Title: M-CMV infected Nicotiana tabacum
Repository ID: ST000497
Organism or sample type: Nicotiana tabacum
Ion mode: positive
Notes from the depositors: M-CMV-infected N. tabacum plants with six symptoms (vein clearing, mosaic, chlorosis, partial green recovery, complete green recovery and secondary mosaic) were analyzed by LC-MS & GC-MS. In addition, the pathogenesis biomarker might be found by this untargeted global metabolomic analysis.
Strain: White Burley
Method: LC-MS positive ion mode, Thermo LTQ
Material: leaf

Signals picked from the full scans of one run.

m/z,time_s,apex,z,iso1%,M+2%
266.0,55,1.7e4,-,-,-
500.0,55,1.4e4,1,53,-
284.1,56,4.2e4,-,-,-
217.2,56,3.2e4,-,-,-
200.1,56,2.9e4,-,-,-
212.0,56,2.5e4,-,-,-
341.2,56,2.3e4,-,-,-
88.1,57,6.0e4,-,-,-
122.0,57,2.5e4,-,-,-
395.2,57,1.7e4,-,-,-
316.1,57,1.7e4,-,-,-
487.2,57,6.3e4,-,-,-
395.9,57,4.1e4,1,29,10
191.0,57,3.6e4,-,-,-
234.1,57,2.3e4,-,-,-
361.0,57,1.9e4,-,-,-
944.5,57,1.8e4,1,31,-
252.0,57,1.7e4,-,-,-
486.5,57,1.6e4,-,-,-
235.0,58,5.5e4,-,-,-
220.1,58,7.4e4,1,19,-
446.2,58,2.0e4,1,30,-
258.2,59,3.9e4,-,-,-
233.1,59,1.5e4,-,-,-
782.4,59,3.4e4,1,29,16
219.2,59,5.1e4,-,-,-
174.1,60,4.9e4,-,-,-
346.0,60,4.2e4,1,17,-
218.2,60,1.5e4,-,-,-
217.2,60,3.4e4,-,-,-
86.0,60,3.1e4,-,-,-
302.3,61,2.2e4,-,-,-
298.1,61,1.5e4,-,-,-
278.4,62,2.9e4,-,-,-
295.8,62,1.5e4,-,-,-
197.2,62,1.5e4,-,-,-
189.1,62,1.6e4,-,-,-
192.1,63,3.7e4,-,-,-
252.0,63,1.4e4,-,-,-
238.1,63,2.7e4,-,-,-
